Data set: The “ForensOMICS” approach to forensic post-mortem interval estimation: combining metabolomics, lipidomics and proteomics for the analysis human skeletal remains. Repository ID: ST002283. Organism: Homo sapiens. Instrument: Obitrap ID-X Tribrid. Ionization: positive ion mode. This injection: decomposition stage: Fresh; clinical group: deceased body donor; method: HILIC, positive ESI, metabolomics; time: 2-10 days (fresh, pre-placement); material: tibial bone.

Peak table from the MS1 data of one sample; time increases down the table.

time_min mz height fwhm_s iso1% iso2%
8.86 201.2399 5.0e4 8 - -
8.87 220.9337 8.3e4 9 - -
8.87 242.9245 6.9e4 5 - -
8.87 223.1069 5.4e4 4 - -
8.87 218.9189 4.8e4 8 - -
8.87 421.8554 4.8e4 5 - -
8.88 272.1594 7.3e4 4 - -
8.89 216.9219 1.4e5 6 - -
8.89 279.1418 1.0e5 6 14 -
8.89 349.8911 7.0e4 8 - -
8.90 130.1585 3.0e5 9 - -
8.90 281.9035 1.3e5 7 - -
8.90 420.8842 9.9e4 4 - -
8.90 417.8786 8.4e4 4 - -
8.90 352.8967 7.2e4 4 - -
8.90 192.1375 6.9e4 8 - -
8.90 488.8711 6.7e4 6 - -
8.90 492.8828 5.1e4 5 - -
8.90 424.8960 5.0e4 4 - -
8.91 608.8749 9.1e4 5 - -
8.91 553.8523 8.8e4 2 - -
8.91 624.8453 8.1e4 4 - -
8.91 556.8578 7.6e4 3 - -
8.91 621.8395 6.8e4 4 - -
8.91 692.8326 6.2e4 5 - -
8.91 757.8132 5.7e4 3 - -
8.91 828.8061 4.9e4 4 - -
8.91 825.8014 4.7e4 3 - -
8.93 370.2193 8.0e4 3 - -
8.93 267.1421 5.1e4 5 - -
8.94 282.1187 2.5e5 3 - -
8.94 167.0785 1.6e5 7 - -
8.94 435.2317 1.2e5 3 - -
8.94 305.1561 9.5e4 11 - -
8.94 437.2346 9.4e4 11 - -
8.94 485.2818 8.5e4 3 26 -
8.94 393.2241 7.9e4 3 - -
8.94 376.1951 7.5e4 6 - -
8.94 238.1154 6.9e4 2 - -
8.94 358.2191 6.6e4 3 - -
8.94 449.2110 6.6e4 5 - -
8.94 184.0937 6.3e4 6 - -
8.94 226.1655 6.1e4 5 - -
8.94 252.1310 5.6e4 2 - -
8.94 441.2963 5.0e4 2 - -
8.95 907.3239 2.5e5 6 107 -
8.95 975.3116 2.3e5 6 110 -
8.95 771.3497 1.7e5 6 11 -
8.95 287.1816 1.2e5 4 - -
8.95 704.8656 1.1e5 6 - -
8.95 359.2394 1.1e5 6 13 -
8.95 131.0810 6.3e4 5 - -
8.95 736.8549 3.3e5 6 - -
8.95 839.8382 2.6e5 7 31 -
8.95 309.1522 2.4e5 5 13 -
8.95 205.0689 1.2e5 4 - -
8.95 737.3566 9.2e4 6 - -
8.96 941.3180 2.3e5 6 11 -
8.96 477.2420 1.4e5 6 24 -
8.96 324.1631 6.1e4 4 - -
8.96 447.2317 5.9e4 5 - -
8.97 873.3304 2.4e5 6 - -
8.97 212.0998 4.7e4 4 - -
8.98 357.1527 2.0e5 3 20 -
8.98 805.3434 1.9e5 6 - -
8.98 173.4594 1.7e5 3 - -
8.98 489.2056 1.5e5 4 19 -
8.98 489.2420 9.4e4 5 - -
8.98 481.2607 8.9e4 10 - -
8.98 140.0677 8.6e4 6 - -
8.98 560.2423 8.2e4 5 - -
8.98 364.1946 7.4e4 4 - -
8.98 668.8680 6.9e4 6 - -
8.98 323.1679 6.8e4 4 - -
8.98 525.2862 6.5e4 9 - -
8.98 569.3124 6.3e4 6 - -
8.98 482.1666 6.0e4 4 - -
8.98 441.2558 4.6e4 5 - -
8.98 758.3421 4.6e4 2 - -
8.99 839.3366 1.9e5 6 - -
8.99 161.1027 1.3e5 4 - -
8.99 518.2684 1.0e5 5 - -
8.99 465.2464 7.6e4 5 42 -
8.99 688.3003 6.8e4 4 53 -
8.99 649.2899 5.6e4 5 - -
8.99 396.2347 5.1e4 4 - -
8.99 334.1474 4.6e4 3 - -
9.00 253.1262 2.4e5 3 - -
9.00 273.0948 1.2e5 3 - -
9.00 349.1825 1.1e5 10 - -
9.00 217.1040 1.1e5 10 - -
9.00 380.1900 1.0e5 4 - -
9.00 236.0997 1.0e5 2 - -
9.00 393.2090 9.4e4 11 - -
9.00 188.1387 8.8e4 3 - -
9.00 261.1299 8.3e4 11 - -
9.00 173.0778 8.1e4 8 - -
9.00 299.2180 7.8e4 3 - -
9.00 265.1262 7.0e4 2 - -
9.00 492.2528 6.6e4 3 - -
9.00 272.1707 6.1e4 3 - -
9.00 333.1522 5.8e4 3 - -
9.00 907.5080 4.9e4 3 - -
9.00 328.1966 4.9e4 5 - -
9.00 251.1126 4.8e4 3 - -
9.02 313.1972 7.8e4 4 - -
9.03 173.4612 1.1e5 14 - -
9.03 556.8579 5.9e4 5 - -
9.03 689.8268 5.5e4 4 - -
9.03 757.8137 5.3e4 4 - -
9.03 825.8008 4.9e4 3 - -
9.04 553.8523 1.0e5 3 - -
9.04 420.8842 9.0e4 5 - -
9.04 621.8396 8.8e4 4 - -
9.04 624.8450 6.8e4 5 - -
9.04 692.8320 5.5e4 5 - -
9.04 760.8194 4.7e4 7 - -
9.05 417.8785 9.2e4 8 - -
9.05 488.8709 8.1e4 5 - -
9.07 424.8959 6.2e4 8 - -
9.07 463.1901 5.6e4 4 - -
9.07 314.1335 5.4e4 8 - -
9.07 492.8827 4.7e4 6 - -
9.08 323.1678 1.3e5 3 - -
9.08 349.8911 1.0e5 25 - -
9.08 141.0765 5.6e4 6 - -
9.09 125.9857 7.4e4 5 - -
9.09 301.1858 6.6e4 5 - -
9.11 116.0700 2.8e5 2 - -
9.11 133.1330 1.9e5 6 - -
9.11 145.0966 1.8e5 8 - -
9.12 126.0544 2.5e5 17 - -
9.12 281.9035 1.6e5 25 - -
9.12 451.2266 7.6e4 6 - -
9.12 777.5410 6.6e4 7 - -
9.12 621.3908 6.2e4 5 - -
9.12 572.4300 5.6e4 4 - -
9.12 563.4010 5.4e4 7 - -
9.12 821.5682 5.1e4 4 - -
9.12 371.2276 5.0e4 7 - -
9.15 645.4632 1.4e5 7 - -
9.15 505.3882 1.1e5 5 9 -
9.15 493.6487 7.6e4 2 - -
9.15 160.0339 7.0e4 5 - -
9.15 522.9995 6.6e4 4 - -
9.15 731.4557 6.0e4 7 - -
9.15 518.2679 6.0e4 2 - -
9.15 200.1386 5.9e4 3 - -
9.15 778.0432 5.7e4 10 - -
9.15 492.2532 4.7e4 3 - -
9.15 239.1106 4.7e4 3 - -
9.16 273.1660 2.6e5 3 10 -
9.16 392.1898 9.8e4 3 - -
9.16 271.1754 8.8e4 4 - -
9.16 370.2078 6.8e4 5 - -
9.17 265.1261 1.6e5 4 9 -
9.17 448.1791 9.4e4 5 27 -
9.17 182.0893 9.1e4 3 - -
9.17 380.1899 8.5e4 3 - -
9.17 293.1574 4.9e4 3 - -
9.18 243.1442 1.4e5 5 19 -
9.18 353.8681 4.6e4 23 - -
9.19 426.1974 1.6e5 5 20 -
9.22 104.1066 6.8e4 10 - -
9.22 369.2127 6.5e4 6 - -
9.22 343.1967 5.9e4 5 - -
9.22 182.0805 5.3e4 5 - -
9.26 117.1381 1.6e5 8 - -
9.27 400.2181 4.7e4 4 - -
9.28 659.4792 2.6e5 7 89 -
9.28 725.5182 2.4e5 6 - -
9.28 476.3052 2.2e5 17 - -
9.28 432.2792 2.2e5 23 22 -
9.28 593.4400 2.1e5 26 65 -
9.28 520.3311 1.8e5 105 27 -
9.28 340.1970 1.8e5 4 12 -
9.28 549.4141 1.6e5 22 - -
9.28 748.0329 1.5e5 8 53 -
9.28 623.4503 1.5e5 9 78 -
9.28 667.4767 1.4e5 9 65 -
9.28 608.3831 1.3e5 6 29 -
9.28 362.1790 1.3e5 4 - -
9.28 564.3570 1.3e5 159 - -
9.28 242.1490 1.3e5 4 - -
9.28 125.9857 1.3e5 10 - -
9.28 791.5570 1.2e5 10 49 -
9.28 216.1699 1.2e5 4 - -
9.28 601.4375 1.1e5 9 - -
9.28 173.4613 1.0e5 3 - -
9.28 184.9849 9.3e4 11 - -
9.28 712.0045 8.8e4 6 - -
9.28 111.0912 8.6e4 68 - -
9.28 535.3984 8.5e4 19 71 -
9.28 813.5699 7.8e4 18 102 -
9.28 643.4039 7.4e4 3 - -
9.28 557.9132 6.7e4 5 - -
9.28 835.5831 6.7e4 4 79 -
9.28 433.2159 6.3e4 2 - -
9.28 592.4175 6.3e4 4 - -
9.28 816.6383 6.1e4 3 39 -
9.28 734.0174 6.0e4 3 87 -
9.28 948.7158 5.8e4 10 - -
9.28 638.4691 5.7e4 19 - -
9.28 753.4683 5.6e4 2 - -
9.28 857.5961 5.6e4 2 - -
9.28 304.2987 5.6e4 11 - -
9.28 314.1810 5.5e4 3 - -
9.28 599.3780 5.2e4 3 - -
9.28 690.4931 5.1e4 4 - -
9.28 411.2343 5.0e4 5 - -
9.28 523.3338 4.6e4 4 - -
9.30 141.0653 7.1e4 5 - -
9.31 187.1070 1.2e5 5 - -
9.31 240.0986 5.3e4 5 - -
9.32 125.9858 1.2e5 22 - -
9.32 167.1537 9.0e4 12 - -
9.32 169.1693 8.3e4 12 - -
9.32 687.4299 6.2e4 6 - -
9.33 306.8932 7.4e4 24 - -
9.35 288.9209 1.8e5 24 - -
9.38 129.1018 1.0e5 7 - -
9.38 513.2288 5.5e4 5 - -
9.39 214.1291 1.8e5 5 8 15
9.39 430.9127 1.5e5 7 - -
9.39 243.1443 1.1e5 5 - -
9.39 362.9255 1.1e5 8 - -
9.39 498.8999 7.9e4 6 - -
9.39 294.9379 6.3e4 7 - -
9.39 529.2961 5.0e4 5 - -
9.40 566.8867 5.2e4 6 - -
9.42 442.1921 1.6e5 4 28 -
9.42 770.0457 1.1e5 15 - -
9.42 139.1225 1.1e5 22 - -
9.42 711.5024 9.8e4 5 - -
9.42 652.4091 9.1e4 15 - -
9.42 472.2751 5.9e4 4 - -
9.42 756.0302 5.7e4 13 - -
9.42 272.1708 5.0e4 3 - -
9.42 247.1643 4.8e4 5 - -
9.42 464.1740 4.7e4 4 - -
9.42 860.6632 4.6e4 6 - -
9.42 567.3604 4.6e4 4 - -
9.43 301.2335 2.8e5 4 14 -
9.43 265.1262 1.5e5 6 13 -
9.43 335.2179 1.3e5 4 16 -
9.43 539.2442 7.6e4 7 30 -
9.43 238.1154 5.6e4 5 - -
9.43 244.2123 5.4e4 7 - -
9.43 197.6274 4.6e4 13 - -
9.44 350.1790 1.1e5 4 - -
9.44 194.0893 6.1e4 3 - -
9.44 498.2765 6.0e4 4 17 -
9.44 314.9071 4.9e4 5 - -
9.45 174.1231 1.6e5 3 - -
9.45 463.9776 1.5e5 3 - -
9.45 267.1419 1.4e5 4 - -
9.45 356.2032 1.3e5 7 - -
9.45 294.9994 9.5e4 3 - -
9.45 245.1599 9.3e4 5 - -
9.45 520.9429 9.0e4 4 - -
9.45 173.4618 6.6e4 2 - -
9.45 599.9517 5.1e4 3 - -
9.45 463.2267 4.8e4 6 - -
9.45 588.9915 4.8e4 2 - -
9.45 667.9389 4.7e4 3 - -
9.46 148.0034 3.4e5 3 - -
9.46 384.9693 1.9e5 4 - -
9.46 237.9724 1.5e5 5 - -
9.46 441.9959 1.3e5 3 - -
9.46 420.0142 1.3e5 3 - -
9.46 452.9562 1.2e5 4 - -
9.46 398.0323 8.6e4 3 - -
9.46 531.9645 6.5e4 3 - -
9.46 610.9729 5.2e4 2 - -
9.47 242.1491 8.0e4 3 - -
9.47 588.9300 5.5e4 4 - -
9.48 305.9596 3.4e5 6 - -
9.48 286.1863 1.6e5 5 13 -
9.48 373.9475 1.0e5 6 - -
9.48 509.9212 8.7e4 6 - -
9.48 522.2631 8.1e4 4 26 -
9.48 366.1743 7.2e4 3 - -
9.49 441.9344 8.5e4 6 - -
9.49 427.2401 8.2e4 3 - -
9.49 577.9084 4.7e4 6 85 -
9.50 130.1585 3.4e5 12 - -
9.50 272.1595 8.2e4 4 - -
9.51 336.1630 1.9e5 4 14 -
9.51 335.1678 1.8e5 4 - -
9.51 726.5215 1.0e5 4 - -
9.51 393.2089 7.7e4 6 - -
9.51 437.2346 7.4e4 5 - -
9.51 173.4598 6.8e4 6 - -
9.51 493.6490 6.5e4 3 - -
9.51 394.2080 6.4e4 5 - -
9.51 313.1859 6.4e4 4 - -
9.51 709.4437 6.3e4 3 - -
9.51 261.1299 5.7e4 4 - -
9.51 533.7163 5.3e4 5 - -
9.52 430.9126 2.2e5 10 - -
9.52 158.9635 1.8e5 17 - -
9.52 314.1811 8.0e4 5 - -
9.53 118.0858 3.0e5 4 - -
9.53 362.9254 1.6e5 10 - -
9.54 498.8998 1.1e5 10 - -
9.54 566.8864 9.6e4 8 - -
9.54 424.8959 5.6e4 16 - -
9.54 702.8606 4.8e4 8 - -
9.55 236.1484 7.9e4 4 - -
9.55 634.8736 5.7e4 6 - -
9.55 420.8841 5.6e4 10 - -
9.57 216.9219 9.9e4 9 - -
9.57 294.9379 9.1e4 10 - -
9.61 417.8785 6.9e4 16 - -
9.62 265.1261 2.1e5 5 11 -
9.62 281.9035 1.3e5 17 - -
9.63 349.8911 8.3e4 16 - -
9.63 356.9085 5.8e4 16 - -
9.64 243.1442 5.8e4 7 - -
9.64 168.0737 5.2e4 6 - -
9.67 126.0545 2.8e5 25 - -
9.67 220.9338 9.1e4 17 - -
9.67 651.3076 8.0e4 4 43 -
9.67 399.2344 7.2e4 5 - -
9.67 397.2185 5.6e4 4 - -
9.67 421.2161 4.9e4 2 - -
9.68 125.9858 1.3e5 18 - -
9.68 244.2123 5.4e4 5 - -
9.69 288.9209 1.9e5 17 - -
9.70 306.8934 5.8e4 17 - -
9.72 356.1919 7.9e4 5 - -
9.72 328.1965 6.4e4 7 - -
9.73 259.1504 1.2e5 5 - -
9.73 733.5158 9.1e4 10 - -
9.73 580.2707 5.6e4 5 - -
9.74 396.2234 9.7e4 6 - -
9.76 350.1791 7.3e4 4 - -
9.76 239.1106 6.5e4 4 - -
9.77 366.1743 8.0e4 6 - -
9.78 114.0657 1.3e5 3 - -
9.78 407.2007 1.2e5 3 - -
9.78 397.0788 7.2e4 5 - -
9.78 455.3082 6.1e4 5 - -
9.78 534.2632 5.5e4 5 - -
9.79 329.0910 2.0e5 4 - -
9.79 307.1091 1.9e5 4 - -
9.79 285.1273 1.4e5 3 - -
9.79 298.9801 1.3e5 5 - -
9.79 263.1453 7.9e4 3 - -
9.79 244.0272 7.7e4 6 - -
9.79 438.1787 7.6e4 3 - -
9.79 460.1607 6.7e4 4 - -
9.79 258.9877 5.7e4 4 - -
9.79 320.9620 5.6e4 5 - -
9.79 482.1426 5.1e4 4 - -
9.79 581.3142 5.0e4 4 - -
9.79 416.1969 4.7e4 3 - -
9.80 133.0732 1.6e5 5 - -
9.81 114.0657 1.3e5 3 - -
9.81 366.9682 6.0e4 5 - -
9.81 468.2556 4.9e4 4 - -
9.82 490.2376 1.6e5 4 16 -
9.82 307.1367 1.6e5 4 16 -
9.82 322.1475 1.5e5 4 - -
9.82 312.0145 1.3e5 7 - -
9.82 341.1812 1.1e5 6 - -
9.82 285.1548 1.0e5 5 - -
9.82 244.1283 1.0e5 4 - -
9.82 295.1368 6.3e4 4 - -
9.82 210.0842 5.1e4 4 - -
9.82 188.1023 4.8e4 4 - -
9.83 300.1656 7.0e4 5 - -
9.83 301.2336 5.0e4 5 - -
9.85 173.4616 5.8e4 6 - -
9.86 616.4565 5.5e4 6 - -
9.86 483.3753 4.7e4 7 34 -
9.87 489.2421 6.2e4 4 - -
9.89 467.2601 7.5e4 4 - -
9.90 362.9256 5.6e4 9 - -
9.91 430.9127 7.1e4 13 - -
9.91 349.8912 5.8e4 11 22 -
9.91 294.9379 5.6e4 27 - -
9.91 216.9219 5.5e4 39 - -
9.92 174.4589 1.0e5 9 - -
9.92 158.9635 9.1e4 31 - -
9.92 299.1704 6.2e4 5 - -
9.93 226.9507 2.9e5 27 - -
9.94 281.9036 9.1e4 11 - -
9.97 126.0545 3.2e5 4 - -
9.97 168.0738 1.4e5 4 - -
9.97 226.1655 4.9e4 4 - -
9.98 130.1585 3.3e5 8 - -
9.98 287.2181 1.3e5 4 - -
9.98 393.1853 5.6e4 3 - -
9.98 505.8898 5.5e4 9 - -
9.99 324.1632 5.8e4 4 - -
10.00 253.1263 9.5e4 4 - -
10.00 315.1765 4.6e4 4 - -
10.01 324.9457 7.1e4 5 - -
10.01 129.0654 6.9e4 5 - -
